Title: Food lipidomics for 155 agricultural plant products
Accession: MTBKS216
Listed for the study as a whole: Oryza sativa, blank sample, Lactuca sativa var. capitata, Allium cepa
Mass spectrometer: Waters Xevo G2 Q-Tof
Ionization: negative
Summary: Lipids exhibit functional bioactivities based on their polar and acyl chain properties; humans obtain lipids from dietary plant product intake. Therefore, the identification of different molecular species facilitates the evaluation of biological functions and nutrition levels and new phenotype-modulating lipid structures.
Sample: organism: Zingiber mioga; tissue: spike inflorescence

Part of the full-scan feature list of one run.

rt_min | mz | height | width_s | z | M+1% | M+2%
6.10 | 784.5599 | 5.0e2 | 3 | - | - | -
6.10 | 197.8090 | 3.5e2 | 2 | - | - | -
6.10 | 560.4695 | 3.1e2 | 4 | - | - | -
6.11 | 843.6413 | 6.0e2 | 8 | - | - | -
6.11 | 764.6154 | 4.0e2 | 6 | - | - | -
6.12 | 796.6300 | 1.0e3 | 8 | - | - | -
6.12 | 705.6189 | 7.9e2 | 3 | - | - | -
6.12 | 843.6515 | 6.9e2 | 8 | - | - | -
6.12 | 883.6814 | 6.4e2 | 5 | - | - | -
6.12 | 797.6471 | 6.4e2 | 8 | - | - | -
6.12 | 1124.7876 | 4.8e2 | 3 | - | - | -
6.12 | 1123.7763 | 3.9e2 | 4 | - | - | -
6.12 | 1071.7190 | 2.8e2 | 9 | - | - | -
6.15 | 1177.8533 | 9.0e2 | 4 | - | - | -
6.15 | 1151.8236 | 8.7e2 | 15 | - | - | -
6.15 | 673.4909 | 7.1e2 | 7 | - | - | -
6.15 | 1066.7433 | 6.2e2 | 8 | - | - | -
6.15 | 1070.7857 | 2.7e2 | 7 | - | - | -
6.16 | 873.6908 | 5.2e2 | 5 | - | - | -
6.16 | 322.7143 | 4.2e2 | 9 | - | - | -
6.16 | 1071.7788 | 3.7e2 | 5 | - | - | -
6.16 | 912.6471 | 2.8e2 | 8 | - | - | -
6.18 | 851.6370 | 7.7e2 | 5 | - | - | -
6.18 | 1127.7428 | 7.0e2 | 6 | 1 | 52 | -
6.18 | 1129.6907 | 5.0e2 | 7 | - | - | -
6.18 | 771.6483 | 4.1e2 | 9 | - | - | -
6.18 | 1097.7629 | 3.8e2 | 9 | - | - | -
6.18 | 738.6584 | 3.4e2 | 8 | - | - | -
6.20 | 838.6230 | 1.0e3 | 6 | - | - | -
6.20 | 191.0203 | 2.6e2 | 10 | - | - | -
6.22 | 587.5035 | 4.0e2 | 5 | - | - | -
6.24 | 1092.7533 | 7.0e2 | 7 | 1 | 96 | -
6.24 | 1399.9165 | 4.3e2 | 11 | - | - | -
6.24 | 1156.8104 | 4.2e2 | 12 | - | - | -
6.24 | 670.4512 | 3.8e2 | 9 | - | - | -
6.24 | 199.8044 | 2.8e2 | 8 | - | - | -
6.26 | 692.5466 | 4.8e2 | 5 | - | - | -
6.26 | 1026.7733 | 3.9e2 | 9 | - | - | -
6.26 | 674.4751 | 3.8e2 | 7 | - | - | -
6.26 | 1192.8681 | 3.6e2 | 5 | - | - | -
6.27 | 1101.7499 | 8.7e2 | 3 | 1 | 66 | -
6.28 | 878.6653 | 7.6e2 | 4 | - | - | -
6.28 | 1101.7738 | 5.2e2 | 5 | - | - | -
6.29 | 902.6743 | 9.8e2 | 4 | 1 | 54 | -
6.29 | 1443.9296 | 5.8e2 | 10 | - | - | -
6.29 | 998.7233 | 4.4e2 | 2 | - | - | -
6.29 | 1157.8121 | 4.0e2 | 3 | - | - | -
6.30 | 1055.7780 | 1.1e3 | 7 | 1 | 73 | 68
6.30 | 1193.8675 | 3.4e2 | 6 | - | - | -
6.30 | 1168.8053 | 6.0e2 | 13 | - | - | -
6.30 | 1052.7645 | 3.3e2 | 4 | - | - | -
6.31 | 945.7085 | 6.0e2 | 4 | - | - | -
6.31 | 1158.8403 | 4.0e2 | 3 | 1 | 66 | -
6.31 | 988.7462 | 3.3e2 | 3 | - | - | -
6.32 | 915.6839 | 7.5e2 | 8 | - | - | -
6.32 | 985.7285 | 7.2e2 | 5 | - | - | -
6.32 | 1138.8187 | 4.0e2 | 5 | - | - | -
6.32 | 134.8948 | 3.0e2 | 3 | - | - | -
6.32 | 1442.9199 | 6.5e2 | 3 | - | - | -
6.32 | 1138.7971 | 6.5e2 | 12 | - | - | -
6.32 | 694.4476 | 4.7e2 | 2 | - | - | -
6.32 | 802.5575 | 4.2e2 | 6 | - | - | -
6.32 | 1156.7949 | 3.4e2 | 3 | - | - | -
6.33 | 1069.6930 | 5.9e2 | 3 | 1 | 52 | -
6.33 | 843.6859 | 5.6e2 | 2 | - | - | -
6.33 | 956.7222 | 5.2e2 | 4 | - | - | -
6.33 | 195.8128 | 4.1e2 | 3 | - | - | -
6.33 | 726.5582 | 4.1e2 | 2 | - | - | -
6.33 | 1199.8855 | 3.2e2 | 3 | - | - | -
6.33 | 1296.9335 | 3.1e2 | 6 | - | - | -
6.33 | 159.9742 | 2.9e2 | 6 | - | - | -
6.33 | 1151.8000 | 7.6e2 | 9 | - | - | -
6.33 | 1015.7801 | 5.2e2 | 2 | - | - | -
6.33 | 109.0435 | 5.1e2 | 2 | - | - | -
6.33 | 903.6819 | 3.9e2 | 2 | - | - | -
6.33 | 996.7291 | 3.7e2 | 2 | - | - | -
6.34 | 142.8849 | 5.6e2 | 1 | - | - | -
6.34 | 973.7154 | 4.8e2 | 3 | 1 | 38 | -
6.34 | 1058.7594 | 4.4e2 | 3 | - | - | -
6.34 | 322.7159 | 3.9e2 | 4 | - | - | -
6.34 | 1014.7772 | 3.9e2 | 3 | - | - | -
6.34 | 1140.7844 | 3.1e2 | 4 | - | - | -
6.34 | 669.4480 | 9.6e2 | 5 | - | - | -
6.35 | 1055.7690 | 8.0e2 | 2 | - | - | -
6.35 | 1184.8527 | 5.3e2 | 1 | - | - | -
6.35 | 101.9355 | 3.7e2 | 4 | - | - | -
6.35 | 1017.7630 | 3.3e2 | 8 | - | - | -
6.35 | 673.4772 | 7.6e2 | 7 | - | - | -
6.35 | 299.2009 | 6.5e2 | 4 | - | - | -
6.35 | 1297.9198 | 3.2e2 | 4 | - | - | -
6.35 | 826.5650 | 2.6e2 | 5 | - | - | -
6.36 | 914.6833 | 1.1e3 | 8 | - | - | -
6.36 | 1170.8248 | 9.4e2 | 12 | 1 | 81 | -
6.36 | 699.4880 | 7.1e2 | 6 | - | - | -
6.36 | 743.6490 | 6.7e2 | 3 | - | - | -
6.36 | 841.6478 | 4.8e2 | 2 | - | - | -
6.36 | 1137.7771 | 3.1e2 | 6 | - | - | -
6.36 | 840.6271 | 6.0e2 | 4 | - | - | -
6.36 | 945.6930 | 4.4e2 | 2 | - | - | -
6.36 | 710.6670 | 3.0e2 | 4 | - | - | -
